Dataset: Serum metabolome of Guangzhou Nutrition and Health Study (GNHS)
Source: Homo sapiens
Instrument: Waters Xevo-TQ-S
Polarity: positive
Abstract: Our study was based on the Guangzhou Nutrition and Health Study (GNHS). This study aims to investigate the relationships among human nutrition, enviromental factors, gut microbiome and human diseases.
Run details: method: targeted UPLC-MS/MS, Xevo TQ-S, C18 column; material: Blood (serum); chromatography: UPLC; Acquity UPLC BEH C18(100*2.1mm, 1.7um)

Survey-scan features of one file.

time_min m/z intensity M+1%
7.04 423.300 1.3e4 -
7.06 323.000 6.5e2 -
7.26 423.300 1.5e5 -
7.35 423.300 1.3e4 -
7.45 423.300 5.6e4 -
7.50 426.300 4.6e3 -
7.53 323.000 3.5e3 -
7.55 423.300 2.0e4 -
7.57 286.000 3.3e4 -
7.59 323.000 2.2e3 -
7.60 426.300 3.2e4 -
7.68 423.300 4.1e3 -
7.77 459.200 1.5e5 -
7.81 423.300 6.6e6 -
7.81 426.300 2.7e7 -
8.04 423.300 3.0e4 -
8.14 286.000 6.6e4 -
8.19 426.300 1.1e4 -
8.36 286.000 3.0e3 -
8.39 323.000 9.6e3 -
8.39 423.300 4.5e3 -
8.43 426.300 8.9e3 -
8.51 323.000 4.4e3 -
8.55 323.000 9.5e3 -
8.62 323.000 6.3e3 -
8.74 286.000 5.8e3 -
8.82 426.300 6.5e3 -
8.89 426.300 3.4e3 -
